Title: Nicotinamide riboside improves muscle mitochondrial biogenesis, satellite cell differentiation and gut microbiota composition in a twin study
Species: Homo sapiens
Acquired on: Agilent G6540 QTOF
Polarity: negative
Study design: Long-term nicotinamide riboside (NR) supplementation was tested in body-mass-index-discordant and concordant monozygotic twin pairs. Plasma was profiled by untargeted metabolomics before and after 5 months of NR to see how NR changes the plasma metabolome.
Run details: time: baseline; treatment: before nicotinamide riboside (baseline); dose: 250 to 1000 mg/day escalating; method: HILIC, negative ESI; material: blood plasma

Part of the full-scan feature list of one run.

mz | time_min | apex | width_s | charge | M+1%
308.999 | 5.81 | 1.2e3 | 21 | - | -
400.994 | 5.81 | 1.1e3 | 18 | - | -
458.995 | 5.81 | 1.0e3 | 4 | - | -
632.998 | 5.81 | 9.3e2 | 15 | - | -
426.991 | 5.81 | 9.2e2 | 16 | - | -
534.992 | 5.81 | 8.8e2 | 19 | - | -
420.997 | 5.81 | 8.5e2 | 23 | - | -
504.997 | 5.81 | 8.5e2 | 12 | - | -
530.988 | 5.81 | 8.4e2 | 4 | - | -
386.990 | 5.82 | 1.2e3 | 26 | - | -
396.995 | 5.82 | 1.0e3 | 23 | - | -
458.988 | 5.82 | 9.7e2 | 18 | - | -
535.000 | 5.82 | 8.6e2 | 17 | - | -
619.001 | 5.82 | 8.0e2 | 20 | - | -
590.999 | 5.82 | 8.0e2 | 9 | - | -
405.005 | 5.83 | 9.9e2 | 4 | - | -
380.995 | 5.83 | 8.2e2 | 20 | - | -
490.992 | 5.84 | 8.4e2 | 7 | - | -
248.961 | 5.85 | 1.2e3 | 21 | - | -
605.000 | 5.85 | 1.1e3 | 13 | - | -
356.996 | 5.85 | 1.1e3 | 46 | - | -
584.997 | 5.85 | 7.9e2 | 4 | - | -
408.993 | 5.86 | 1.0e3 | 21 | - | -
382.997 | 5.86 | 9.2e2 | 18 | - | -
615.007 | 5.87 | 7.9e2 | 10 | - | -
262.994 | 5.88 | 8.4e2 | 28 | - | -
540.998 | 5.88 | 8.2e2 | 10 | - | -
360.993 | 5.89 | 9.9e2 | 3 | - | -
378.999 | 5.89 | 9.9e2 | 21 | - | -
540.990 | 5.89 | 9.5e2 | 6 | - | -
763.001 | 5.89 | 8.8e2 | 13 | - | -
629.001 | 5.89 | 7.9e2 | 23 | - | -
376.989 | 5.90 | 1.2e3 | 45 | - | -
448.996 | 5.90 | 1.0e3 | 14 | - | -
777.002 | 5.90 | 9.3e2 | 21 | - | -
274.993 | 5.92 | 9.5e2 | 23 | - | -
603.000 | 5.92 | 8.3e2 | 23 | - | -
439.000 | 5.92 | 8.1e2 | 5 | - | -
687.002 | 5.93 | 8.6e2 | 9 | - | -
259.001 | 5.94 | 9.6e2 | 10 | - | -
226.992 | 5.94 | 9.2e2 | 7 | - | -
616.992 | 5.94 | 8.1e2 | 6 | - | -
494.989 | 5.94 | 8.0e2 | 9 | - | -
318.993 | 5.95 | 1.1e3 | 7 | - | -
693.000 | 5.95 | 8.7e2 | 19 | - | -
548.997 | 5.95 | 8.5e2 | 7 | - | -
493.002 | 5.95 | 8.5e2 | 10 | - | -
135.030 | 5.95 | 8.3e2 | 6 | - | -
256.988 | 5.96 | 1.2e3 | 10 | - | -
468.994 | 5.96 | 9.0e2 | 13 | - | -
747.002 | 5.96 | 8.7e2 | 29 | - | -
713.002 | 5.96 | 8.6e2 | 21 | - | -
552.992 | 5.97 | 9.5e2 | 9 | - | -
420.994 | 5.97 | 8.5e2 | 9 | - | -
396.994 | 5.97 | 8.3e2 | 10 | - | -
388.996 | 5.97 | 8.3e2 | 7 | - | -
734.996 | 5.97 | 8.2e2 | 9 | - | -
300.994 | 5.98 | 1.0e3 | 7 | - | -
733.003 | 5.98 | 8.5e2 | 18 | - | -
436.995 | 5.98 | 8.5e2 | 7 | - | -
592.998 | 5.99 | 1.0e3 | 13 | - | -
626.998 | 6.00 | 9.0e2 | 6 | - | -
599.003 | 6.02 | 1.2e3 | 11 | - | -
422.997 | 6.02 | 9.9e2 | 20 | - | -
510.999 | 6.02 | 9.5e2 | 10 | - | -
402.998 | 6.02 | 9.0e2 | 30 | - | -
530.999 | 6.02 | 8.4e2 | 29 | - | -
454.998 | 6.03 | 8.4e2 | 9 | - | -
244.987 | 6.04 | 1.2e3 | 16 | - | -
344.985 | 6.04 | 1.1e3 | 23 | - | -
518.995 | 6.04 | 1.0e3 | 26 | - | -
280.987 | 6.04 | 8.2e2 | 16 | - | -
326.994 | 6.05 | 1.1e3 | 5 | - | -
577.010 | 6.05 | 9.8e2 | 4 | - | -
699.001 | 6.05 | 9.6e2 | 34 | - | -
532.995 | 6.05 | 8.4e2 | 8 | - | -
559.001 | 6.05 | 8.4e2 | 17 | - | -
588.999 | 6.05 | 8.2e2 | 25 | - | -
416.995 | 6.05 | 8.0e2 | 16 | - | -
472.999 | 6.06 | 1.0e3 | 27 | - | -
374.990 | 6.06 | 9.6e2 | 29 | - | -
392.990 | 6.06 | 9.1e2 | 14 | - | -
567.003 | 6.06 | 9.0e2 | 18 | - | -
637.001 | 6.06 | 8.8e2 | 59 | - | -
552.999 | 6.06 | 8.2e2 | 4 | - | -
594.999 | 6.06 | 8.0e2 | 18 | - | -
788.996 | 6.06 | 8.0e2 | 3 | - | -
264.994 | 6.07 | 1.2e3 | 4 | - | -
433.000 | 6.07 | 1.2e3 | 6 | - | -
434.998 | 6.07 | 1.0e3 | 16 | - | -
318.987 | 6.08 | 1.1e3 | 24 | - | -
482.995 | 6.08 | 9.5e2 | 31 | - | -
737.002 | 6.08 | 7.9e2 | 15 | - | -
549.001 | 6.09 | 9.1e2 | 24 | - | -
502.998 | 6.09 | 8.8e2 | 50 | - | -
378.996 | 6.09 | 8.4e2 | 4 | - | -
456.995 | 6.10 | 1.2e3 | 24 | - | -
368.991 | 6.10 | 9.4e2 | 14 | - | -
632.999 | 6.10 | 8.4e2 | 11 | - | -
841.002 | 6.10 | 8.2e2 | 15 | - | -
537.000 | 6.11 | 9.5e2 | 8 | - | -
489.001 | 6.11 | 9.5e2 | 5 | - | -
226.995 | 6.11 | 8.7e2 | 10 | - | -
562.994 | 6.12 | 8.8e2 | 5 | - | -
572.993 | 6.12 | 8.2e2 | 2 | - | -
526.996 | 6.12 | 8.0e2 | 9 | - | -
551.000 | 6.13 | 9.5e2 | 37 | - | -
113.989 | 6.13 | 9.0e2 | 36 | - | -
440.992 | 6.13 | 9.0e2 | 7 | - | -
464.994 | 6.13 | 8.2e2 | 9 | - | -
342.989 | 6.14 | 8.3e2 | 17 | - | -
568.998 | 6.15 | 8.5e2 | 28 | - | -
494.993 | 6.15 | 8.0e2 | 7 | - | -
306.999 | 6.16 | 9.0e2 | 21 | - | -
719.002 | 6.17 | 8.7e2 | 23 | - | -
230.988 | 6.18 | 1.0e3 | 13 | - | -
807.007 | 6.19 | 9.1e2 | 4 | - | -
544.995 | 6.19 | 9.0e2 | 10 | - | -
461.001 | 6.19 | 8.0e2 | 6 | - | -
490.996 | 6.20 | 1.0e3 | 14 | - | -
344.982 | 6.20 | 9.1e2 | 6 | - | -
745.000 | 6.20 | 8.2e2 | 23 | - | -
417.002 | 6.21 | 8.0e2 | 7 | - | -
540.999 | 6.22 | 1.1e3 | 9 | - | -
218.989 | 6.22 | 9.7e2 | 28 | - | -
693.005 | 6.22 | 8.8e2 | 6 | - | -
438.994 | 6.23 | 1.2e3 | 27 | - | -
364.994 | 6.23 | 9.0e2 | 7 | - | -
562.997 | 6.23 | 8.6e2 | 13 | - | -
602.997 | 6.23 | 8.4e2 | 17 | - | -
374.993 | 6.24 | 9.5e2 | 3 | - | -
350.995 | 6.24 | 8.7e2 | 9 | - | -
370.996 | 6.24 | 8.2e2 | 9 | - | -
314.995 | 6.25 | 1.1e3 | 10 | - | -
384.995 | 6.25 | 9.5e2 | 6 | - | -
565.001 | 6.25 | 8.9e2 | 48 | - | -
336.991 | 6.25 | 8.8e2 | 12 | - | -
592.998 | 6.25 | 8.7e2 | 14 | - | -
268.987 | 6.26 | 1.1e3 | 31 | - | -
432.998 | 6.26 | 1.0e3 | 17 | - | -
408.994 | 6.26 | 1.0e3 | 35 | - | -
180.989 | 6.26 | 9.8e2 | 6 | - | -
378.997 | 6.26 | 9.7e2 | 10 | - | -
455.001 | 6.26 | 9.7e2 | 7 | - | -
465.000 | 6.26 | 9.2e2 | 39 | - | -
466.997 | 6.26 | 9.2e2 | 28 | - | -
418.997 | 6.26 | 8.6e2 | 6 | - | -
334.993 | 6.26 | 8.4e2 | 10 | - | -
584.995 | 6.26 | 8.2e2 | 12 | - | -
628.999 | 6.26 | 8.2e2 | 8 | - | -
394.994 | 6.26 | 8.1e2 | 14 | - | -
338.992 | 6.27 | 1.1e3 | 17 | - | -
381.100 | 6.27 | 1.1e3 | 3 | - | -
630.995 | 6.27 | 1.0e3 | 24 | - | -
170.992 | 6.27 | 9.5e2 | 7 | - | -
514.999 | 6.27 | 9.4e2 | 36 | - | -
450.993 | 6.27 | 9.4e2 | 22 | - | -
420.997 | 6.27 | 9.0e2 | 14 | - | -
679.003 | 6.27 | 8.5e2 | 6 | - | -
549.003 | 6.27 | 8.3e2 | 4 | - | -
505.001 | 6.28 | 1.0e3 | 13 | - | -
426.992 | 6.28 | 8.9e2 | 20 | - | -
532.998 | 6.28 | 8.0e2 | 25 | - | -
390.998 | 6.29 | 1.1e3 | 39 | - | -
296.998 | 6.29 | 9.5e2 | 7 | - | -
416.997 | 6.29 | 9.5e2 | 41 | - | -
751.005 | 6.29 | 9.0e2 | 8 | - | -
372.991 | 6.29 | 8.6e2 | 7 | - | -
488.992 | 6.30 | 1.0e3 | 13 | - | -
344.987 | 6.30 | 9.8e2 | 6 | - | -
587.000 | 6.30 | 8.4e2 | 32 | - | -
302.992 | 6.31 | 9.1e2 | 12 | - | -
485.001 | 6.31 | 8.9e2 | 25 | - | -
554.999 | 6.31 | 8.4e2 | 27 | - | -
346.995 | 6.31 | 8.3e2 | 29 | - | -
388.996 | 6.31 | 8.0e2 | 32 | - | -
386.991 | 6.32 | 1.1e3 | 13 | - | -
456.995 | 6.32 | 9.9e2 | 24 | - | -
415.001 | 6.32 | 8.3e2 | 13 | - | -
692.995 | 6.32 | 8.3e2 | 5 | - | -
428.996 | 6.32 | 8.3e2 | 13 | - | -
262.994 | 6.33 | 9.8e2 | 15 | - | -
384.994 | 6.34 | 9.9e2 | 20 | - | -
724.993 | 6.34 | 8.1e2 | 7 | - | -
341.005 | 6.35 | 8.9e2 | 8 | - | -
422.996 | 6.35 | 8.9e2 | 18 | - | -
342.996 | 6.35 | 8.5e2 | 12 | - | -
264.995 | 6.36 | 1.0e3 | 9 | - | -
499.005 | 6.36 | 9.4e2 | 4 | - | -
552.993 | 6.36 | 8.4e2 | 6 | - | -
300.996 | 6.37 | 9.9e2 | 20 | - | -
665.001 | 6.37 | 8.4e2 | 22 | - | -
486.987 | 6.37 | 7.9e2 | 6 | - | -
538.996 | 6.38 | 9.5e2 | 10 | - | -
711.988 | 6.38 | 9.3e2 | 12 | - | -
354.994 | 6.38 | 8.8e2 | 10 | - | -
466.997 | 6.39 | 9.4e2 | 15 | - | -
378.991 | 6.39 | 9.3e2 | 6 | - | -
486.999 | 6.39 | 8.9e2 | 26 | - | -
482.997 | 6.39 | 8.7e2 | 26 | - | -
